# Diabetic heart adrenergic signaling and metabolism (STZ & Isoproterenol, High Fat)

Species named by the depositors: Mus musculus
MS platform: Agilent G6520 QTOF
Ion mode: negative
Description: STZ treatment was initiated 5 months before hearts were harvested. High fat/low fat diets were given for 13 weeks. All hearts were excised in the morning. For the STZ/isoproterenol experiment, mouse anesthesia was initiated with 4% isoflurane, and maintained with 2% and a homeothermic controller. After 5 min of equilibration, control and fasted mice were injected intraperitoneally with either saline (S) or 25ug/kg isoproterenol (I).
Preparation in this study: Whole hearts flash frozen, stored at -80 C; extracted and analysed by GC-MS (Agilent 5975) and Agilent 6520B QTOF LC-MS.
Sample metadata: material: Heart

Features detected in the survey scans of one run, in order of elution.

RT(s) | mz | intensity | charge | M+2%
1134 | 316.970 | 1.1e3 | - | -
1134 | 364.246 | 9.0e2 | - | -
1134 | 197.964 | 7.6e2 | - | -
1135 | 336.904 | 1.7e3 | - | -
1135 | 214.921 | 1.5e3 | - | -
1135 | 423.283 | 1.4e3 | - | -
1135 | 238.992 | 1.3e3 | - | -
1135 | 448.282 | 9.1e2 | - | -
1135 | 287.918 | 9.1e2 | - | -
1135 | 396.872 | 7.8e2 | - | -
1135 | 465.257 | 7.3e2 | - | -
1136 | 736.090 | 1.3e3 | - | -
1136 | 450.318 | 1.0e3 | - | -
1136 | 257.930 | 8.7e2 | - | -
1136 | 505.282 | 8.1e2 | - | -
1136 | 275.110 | 8.0e2 | - | -
1136 | 504.309 | 7.5e2 | - | -
1137 | 210.937 | 1.8e3 | - | -
1137 | 310.904 | 1.1e3 | - | -
1137 | 459.313 | 1.1e3 | - | -
1137 | 698.351 | 9.4e2 | - | -
1137 | 147.032 | 9.2e2 | - | -
1137 | 396.867 | 9.2e2 | - | -
1138 | 163.027 | 1.6e3 | - | -
1138 | 196.907 | 9.0e2 | - | -
1138 | 348.560 | 7.7e2 | - | -
1138 | 292.945 | 7.5e2 | - | -
1138 | 418.240 | 7.5e2 | - | -
1139 | 684.112 | 1.0e3 | - | -
1139 | 558.067 | 7.6e2 | - | -
1140 | 332.987 | 1.5e3 | - | -
1140 | 156.944 | 1.3e3 | - | -
1140 | 540.924 | 1.1e3 | - | -
1140 | 522.914 | 8.5e2 | - | -
1140 | 470.930 | 8.4e2 | - | -
1141 | 223.046 | 1.5e3 | - | -
1141 | 1036.150 | 1.5e3 | 1 | -
1141 | 410.965 | 1.4e3 | - | -
1141 | 409.010 | 1.2e3 | - | -
1141 | 101.026 | 8.7e2 | - | -
1141 | 459.307 | 8.4e2 | - | -
1141 | 146.027 | 7.7e2 | - | -
1141 | 130.994 | 7.7e2 | - | -
1141 | 391.962 | 7.6e2 | - | -
1142 | 253.012 | 1.3e3 | - | -
1142 | 274.986 | 1.2e3 | - | -
1142 | 595.020 | 1.1e3 | - | -
1142 | 484.947 | 9.3e2 | - | -
1142 | 120.041 | 8.5e2 | - | -
1142 | 391.955 | 7.2e2 | - | -
1142 | 365.222 | 6.9e2 | - | -
1143 | 354.957 | 1.2e3 | - | -
1143 | 537.014 | 7.2e2 | - | -
1144 | 334.949 | 1.5e3 | - | -
1145 | 426.936 | 1.5e3 | - | -
1145 | 59.016 | 1.5e3 | - | -
1145 | 464.924 | 1.3e3 | - | -
1145 | 1000.127 | 1.1e3 | 1 | -
1145 | 994.114 | 9.4e2 | - | -
1145 | 394.940 | 6.9e2 | - | -
1146 | 432.266 | 7.7e2 | - | -
1146 | 255.231 | 7.2e2 | - | -
1147 | 491.012 | 1.3e3 | - | -
1147 | 241.011 | 1.1e3 | - | -
1147 | 116.962 | 9.3e2 | - | -
1147 | 791.139 | 8.4e2 | - | -
1148 | 454.984 | 1.4e3 | - | -
1148 | 309.993 | 1.1e3 | - | -
1148 | 1088.143 | 1.0e3 | 1 | -
1148 | 862.130 | 9.6e2 | 1 | -
1148 | 691.979 | 8.3e2 | - | -
1148 | 1082.135 | 8.0e2 | - | -
1149 | 466.944 | 1.6e3 | 1 | -
1149 | 525.072 | 1.6e3 | - | -
1149 | 463.270 | 1.3e3 | 1 | -
1149 | 793.133 | 1.3e3 | 1 | -
1149 | 864.092 | 1.1e3 | - | -
1149 | 888.120 | 1.0e3 | - | -
1149 | 346.054 | 9.5e2 | - | -
1149 | 862.121 | 8.8e2 | 1 | -
1150 | 793.141 | 1.2e3 | - | -
1150 | 241.015 | 1.2e3 | - | -
1150 | 476.336 | 1.1e3 | - | -
1150 | 500.940 | 9.8e2 | - | -
1150 | 543.001 | 9.1e2 | - | -
1150 | 360.949 | 7.2e2 | - | -
1150 | 421.969 | 7.2e2 | - | -
1150 | 844.081 | 7.1e2 | - | -
1150 | 552.920 | 7.1e2 | - | -
1151 | 282.970 | 1.6e3 | - | -
1151 | 330.988 | 1.6e3 | - | -
1151 | 474.947 | 1.5e3 | - | -
1151 | 555.083 | 1.1e3 | - | -
1151 | 176.899 | 1.1e3 | - | -
1151 | 195.909 | 8.8e2 | - | -
1151 | 573.017 | 8.7e2 | - | -
1151 | 1118.147 | 8.7e2 | - | -
1151 | 297.024 | 7.7e2 | - | -
1151 | 223.002 | 1.2e3 | - | -
1151 | 281.005 | 7.9e2 | - | -
1151 | 338.000 | 7.9e2 | - | -
1152 | 529.059 | 9.6e2 | - | -
1152 | 220.983 | 8.2e2 | - | -
1152 | 490.284 | 7.1e2 | - | -
1152 | 504.960 | 7.0e2 | - | -
1153 | 374.996 | 1.7e3 | - | -
1153 | 445.985 | 1.0e3 | - | -
1153 | 603.960 | 7.7e2 | - | -
1154 | 73.031 | 1.6e3 | - | -
1154 | 687.102 | 1.3e3 | - | -
1154 | 178.982 | 9.9e2 | - | -
1154 | 259.921 | 9.7e2 | - | -
1154 | 491.275 | 7.0e2 | - | -
1155 | 331.558 | 9.1e2 | - | -
1155 | 419.276 | 8.9e2 | - | -
1155 | 256.960 | 8.7e2 | - | -
1156 | 255.234 | 1.0e3 | - | -
1156 | 253.018 | 8.2e2 | - | -
1157 | 378.970 | 1.4e3 | - | -
1157 | 450.315 | 1.1e3 | - | -
1157 | 396.867 | 9.4e2 | - | -
1158 | 408.981 | 1.5e3 | - | -
1158 | 195.907 | 1.1e3 | - | -
1159 | 448.278 | 6.9e2 | - | -
1160 | 176.047 | 1.2e3 | - | -
1160 | 273.884 | 8.8e2 | - | -
1161 | 350.866 | 9.5e2 | - | -
1162 | 274.889 | 1.2e3 | - | -
1162 | 155.949 | 8.8e2 | - | -
1162 | 275.108 | 7.4e2 | - | -
1163 | 416.270 | 9.3e2 | - | -
1163 | 828.999 | 7.3e2 | - | -
1164 | 176.902 | 1.4e3 | - | -
1165 | 216.912 | 1.1e3 | - | -
1165 | 501.268 | 1.1e3 | - | -
1165 | 364.239 | 1.0e3 | - | -
1165 | 350.863 | 9.4e2 | - | -
1165 | 195.032 | 7.4e2 | - | -
1166 | 134.900 | 1.6e3 | - | -
1167 | 297.826 | 6.9e2 | - | -
1168 | 488.284 | 1.3e3 | - | -
1168 | 314.907 | 9.8e2 | - | -
1168 | 211.078 | 8.4e2 | - | -
1168 | 174.061 | 7.9e2 | - | -
1169 | 390.256 | 1.4e3 | - | -
1169 | 477.274 | 1.1e3 | - | -
1169 | 448.272 | 8.2e2 | - | -
1170 | 673.357 | 7.5e2 | - | -
1171 | 435.285 | 1.5e3 | 1 | -
1171 | 340.933 | 7.4e2 | - | -
1171 | 475.298 | 7.4e2 | - | -
1172 | 503.278 | 1.7e3 | - | -
1172 | 197.959 | 1.6e3 | - | -
1172 | 88.989 | 1.0e3 | - | -
1172 | 491.268 | 9.8e2 | - | -
1172 | 269.943 | 7.9e2 | - | -
1172 | 195.911 | 7.2e2 | - | -
1173 | 192.962 | 1.5e3 | - | -
1173 | 444.902 | 1.1e3 | - | -
1173 | 530.324 | 1.1e3 | - | -
1173 | 504.300 | 8.6e2 | - | -
1173 | 515.290 | 8.0e2 | - | -
1174 | 156.946 | 1.4e3 | - | -
1174 | 257.926 | 1.3e3 | - | -
1174 | 199.956 | 7.7e2 | - | -
1174 | 418.235 | 7.0e2 | - | -
1175 | 268.902 | 1.7e3 | - | -
1175 | 116.960 | 1.2e3 | - | -
1175 | 450.314 | 1.1e3 | - | -
1175 | 635.358 | 1.0e3 | - | -
1175 | 327.021 | 9.2e2 | - | -
1175 | 444.239 | 8.9e2 | - | -
1175 | 465.251 | 7.2e2 | - | -
1176 | 141.017 | 7.9e2 | - | -
1176 | 339.035 | 6.9e2 | - | -
1177 | 161.010 | 1.2e3 | - | -
1177 | 259.923 | 1.1e3 | - | -
1177 | 504.307 | 9.7e2 | - | -
1177 | 297.822 | 7.8e2 | - | -
1178 | 174.959 | 1.7e3 | - | -
1178 | 174.060 | 9.9e2 | - | -
1178 | 249.039 | 8.7e2 | - | -
1178 | 278.153 | 8.6e2 | - | -
1178 | 505.285 | 8.4e2 | - | -
1178 | 96.972 | 7.2e2 | - | -
1179 | 330.918 | 9.5e2 | - | -
1179 | 345.092 | 8.3e2 | - | -
1179 | 490.292 | 8.3e2 | - | -
1179 | 517.283 | 6.9e2 | - | -
1180 | 325.025 | 1.8e3 | - | -
1180 | 462.273 | 1.4e3 | - | -
1180 | 473.281 | 1.2e3 | - | -
1180 | 274.055 | 1.0e3 | - | -
1180 | 235.923 | 7.0e2 | - | -
1182 | 200.985 | 1.3e3 | - | -
1182 | 450.309 | 9.2e2 | - | -
1182 | 691.972 | 6.9e2 | - | -
1183 | 435.286 | 1.3e3 | - | -
1183 | 617.348 | 7.2e2 | - | -
1183 | 195.036 | 7.1e2 | - | -
1183 | 93.036 | 6.8e2 | - | -
1184 | 476.336 | 1.3e3 | - | -
1185 | 731.076 | 9.9e2 | - | -
1185 | 444.021 | 9.8e2 | - | -
1185 | 133.008 | 8.1e2 | - | -
1185 | 350.863 | 7.0e2 | - | -
1186 | 150.980 | 9.8e2 | - | -
1186 | 445.986 | 9.4e2 | - | -
1186 | 138.982 | 9.3e2 | - | -
1186 | 737.079 | 8.6e2 | - | -
1186 | 309.102 | 7.7e2 | - | -
1186 | 304.171 | 7.4e2 | - | -
1186 | 730.119 | 7.1e2 | - | -
1187 | 426.012 | 1.4e3 | - | -
1187 | 390.021 | 1.4e3 | - | -
1187 | 528.011 | 9.6e2 | - | -
1187 | 176.046 | 9.5e2 | - | -
1187 | 96.971 | 9.3e2 | - | -
1187 | 639.956 | 8.9e2 | - | -
1187 | 657.970 | 8.8e2 | - | -
1187 | 517.031 | 6.9e2 | - | -
1188 | 463.271 | 1.6e3 | - | -
1188 | 383.058 | 1.2e3 | - | -
1188 | 419.989 | 1.1e3 | - | -
1188 | 449.031 | 9.1e2 | - | -
1188 | 211.076 | 9.0e2 | - | -
1188 | 753.078 | 7.6e2 | - | -
1189 | 737.089 | 8.2e2 | - | -
1190 | 691.977 | 9.0e2 | - | -
1190 | 138.938 | 8.1e2 | - | -
1190 | 509.996 | 8.1e2 | - | -
1190 | 475.300 | 7.0e2 | - | -
1191 | 192.990 | 9.1e2 | - | -
1192 | 345.088 | 7.0e2 | - | -
1193 | 278.155 | 7.4e2 | - | -
1193 | 283.265 | 7.0e2 | - | -
1194 | 176.901 | 1.2e3 | - | -
1194 | 116.963 | 1.2e3 | - | -
1194 | 454.102 | 7.6e2 | - | -
1195 | 176.898 | 1.3e3 | - | -
1195 | 253.015 | 8.7e2 | - | -
1195 | 504.305 | 8.2e2 | - | -
1196 | 515.285 | 7.2e2 | - | -
1197 | 345.091 | 8.1e2 | - | -
1197 | 465.244 | 7.8e2 | - | -
1198 | 501.267 | 9.1e2 | - | -
1198 | 212.932 | 7.5e2 | - | -
1198 | 339.038 | 7.4e2 | - | -
1198 | 499.277 | 6.9e2 | - | -
1199 | 463.276 | 1.6e3 | - | -
1199 | 330.923 | 9.1e2 | - | -
1199 | 274.057 | 7.3e2 | - | -
1199 | 211.934 | 7.1e2 | - | -
1200 | 268.901 | 1.6e3 | - | -
1200 | 209.935 | 1.5e3 | - | -
1200 | 370.872 | 1.3e3 | - | -
1200 | 938.995 | 9.0e2 | - | -
1202 | 247.045 | 1.8e3 | - | -
1202 | 289.048 | 1.1e3 | - | -
1202 | 297.824 | 7.8e2 | - | -
1203 | 346.879 | 9.1e2 | - | -
1203 | 465.258 | 7.3e2 | - | -
1204 | 423.276 | 1.4e3 | - | -
1204 | 112.938 | 1.3e3 | - | -
1205 | 504.298 | 9.1e2 | - | -
1205 | 464.273 | 7.4e2 | - | -
1206 | 435.285 | 1.3e3 | - | -
1206 | 249.035 | 8.7e2 | - | -
1206 | 459.302 | 7.5e2 | - | -
1206 | 276.929 | 7.1e2 | - | -
1207 | 488.284 | 1.0e3 | - | -
1208 | 236.921 | 6.9e2 | - | -
1209 | 116.961 | 1.3e3 | - | -
1209 | 195.909 | 1.0e3 | - | -
1209 | 78.960 | 9.4e2 | - | -
1210 | 211.080 | 9.7e2 | - | -
1210 | 505.272 | 9.6e2 | - | -
1210 | 260.920 | 9.5e2 | - | -
1210 | 350.864 | 8.2e2 | - | -
1210 | 448.268 | 7.4e2 | - | -
1211 | 176.899 | 9.8e2 | - | -
1213 | 450.308 | 1.0e3 | - | -
1213 | 476.334 | 1.0e3 | - | -
1213 | 475.297 | 7.6e2 | - | -
1213 | 118.954 | 7.2e2 | - | -
1214 | 230.917 | 7.9e2 | - | -
1215 | 447.276 | 1.6e3 | - | -
1215 | 432.264 | 6.9e2 | - | -
1217 | 314.905 | 9.0e2 | - | -
1218 | 325.022 | 1.7e3 | - | -
1218 | 390.255 | 1.5e3 | - | -
1218 | 444.242 | 8.3e2 | - | -
1218 | 419.277 | 7.0e2 | - | -
1219 | 531.297 | 6.9e2 | - | -
1220 | 473.279 | 1.1e3 | - | -
1220 | 275.107 | 8.9e2 | - | -
1220 | 141.018 | 7.2e2 | - | -
1221 | 268.903 | 1.7e3 | - | -
1221 | 247.044 | 1.5e3 | - | -
1221 | 314.909 | 9.8e2 | - | -
1221 | 192.070 | 8.1e2 | - | -
1221 | 146.029 | 7.9e2 | - | -
1221 | 297.827 | 6.9e2 | - | -
1222 | 259.023 | 8.3e2 | - | -
1222 | 211.079 | 8.0e2 | - | -
1222 | 1159.992 | 7.2e2 | - | -
1223 | 311.906 | 1.5e3 | - | -
1223 | 477.264 | 1.2e3 | - | -
1223 | 475.302 | 7.7e2 | - | -
1224 | 293.892 | 1.7e3 | - | -
1224 | 156.947 | 1.6e3 | - | -
1224 | 491.272 | 8.1e2 | - | -
1225 | 346.060 | 1.3e3 | - | -
1226 | 462.273 | 1.3e3 | - | -
1226 | 959.975 | 1.1e3 | - | -
1226 | 635.358 | 8.9e2 | 1 | -
1228 | 294.890 | 1.5e3 | - | -
1228 | 259.923 | 1.4e3 | - | -
1228 | 338.897 | 1.1e3 | - | -
1228 | 490.289 | 8.9e2 | - | -
1228 | 314.905 | 8.7e2 | - | -
1228 | 450.315 | 7.3e2 | - | -
1229 | 116.960 | 1.4e3 | - | -
1229 | 249.038 | 7.7e2 | - | -
1229 | 137.937 | 7.5e2 | - | -
1230 | 345.088 | 8.3e2 | - | -
1230 | 176.906 | 7.8e2 | - | -
1230 | 499.282 | 7.2e2 | - | -
1231 | 289.912 | 1.3e3 | - | -
1231 | 477.274 | 8.9e2 | - | -
1231 | 442.869 | 8.8e2 | - | -
1231 | 330.919 | 8.7e2 | - | -
1232 | 488.287 | 1.4e3 | - | -
1232 | 380.904 | 7.7e2 | - | -
1232 | 283.265 | 7.1e2 | - | -
1233 | 828.991 | 9.2e2 | - | -
1233 | 274.052 | 9.0e2 | - | -
1233 | 297.825 | 7.8e2 | - | -
1234 | 603.962 | 8.5e2 | - | -
1235 | 327.022 | 9.2e2 | - | -
1235 | 532.311 | 7.7e2 | - | -
1235 | 313.910 | 7.6e2 | - | -
1236 | 290.908 | 1.2e3 | - | -
1236 | 435.282 | 1.2e3 | - | -
1236 | 459.304 | 7.3e2 | - | -
1237 | 335.901 | 9.6e2 | - | -
1238 | 314.910 | 7.9e2 | - | -
1238 | 289.046 | 7.5e2 | - | -
1239 | 418.240 | 8.4e2 | - | -
1239 | 515.284 | 8.2e2 | - | -
1240 | 259.920 | 1.2e3 | - | -
1240 | 530.323 | 7.6e2 | - | -
1242 | 432.264 | 8.5e2 | - | -
1242 | 364.234 | 7.9e2 | - | -
1242 | 419.276 | 7.5e2 | - | -
1245 | 364.240 | 7.2e2 | - | -
1246 | 406.016 | 1.6e3 | - | -
1246 | 443.993 | 1.2e3 | - | -
1246 | 133.016 | 9.2e2 | - | -
1246 | 462.002 | 9.1e2 | - | -
1246 | 769.076 | 7.7e2 | - | -
1247 | 518.006 | 1.5e3 | - | -
1247 | 544.004 | 1.2e3 | 1 | -
1247 | 435.978 | 1.1e3 | - | -
1247 | 282.083 | 7.0e2 | - | -
1248 | 210.997 | 1.5e3 | - | -
1249 | 603.963 | 9.2e2 | - | -
1249 | 255.234 | 8.4e2 | - | -
1252 | 156.949 | 1.2e3 | - | -
1252 | 504.297 | 7.6e2 | - | -
1252 | 450.312 | 7.5e2 | - | -
1254 | 390.257 | 1.3e3 | - | -
1254 | 120.039 | 9.7e2 | - | -
1255 | 192.913 | 1.1e3 | - | -
1255 | 473.276 | 1.0e3 | - | -
1256 | 159.893 | 1.0e3 | - | -
1258 | 116.960 | 1.7e3 | - | -
1258 | 192.911 | 1.2e3 | - | -
1258 | 177.897 | 1.0e3 | - | -
1258 | 174.060 | 9.8e2 | - | -
1258 | 195.030 | 9.4e2 | - | -
1259 | 390.252 | 8.0e2 | - | -
1259 | 491.268 | 7.7e2 | - | -
1260 | 177.039 | 7.2e2 | - | -
1261 | 365.891 | 9.6e2 | - | -
1261 | 330.923 | 9.2e2 | - | -
1261 | 318.888 | 7.6e2 | - | -
1262 | 444.248 | 7.4e2 | - | -
1262 | 530.316 | 7.0e2 | - | -
1263 | 138.939 | 9.0e2 | - | -
1263 | 297.824 | 7.8e2 | - | -
1264 | 474.844 | 7.1e2 | - | -
1265 | 505.275 | 6.9e2 | - | -
1266 | 463.271 | 1.6e3 | - | -
1266 | 311.907 | 1.3e3 | - | -
1266 | 476.331 | 8.9e2 | - | -
1266 | 491.264 | 8.5e2 | - | -
1266 | 208.073 | 7.7e2 | - | -
1268 | 268.902 | 1.6e3 | - | -
1268 | 233.043 | 1.3e3 | - | -
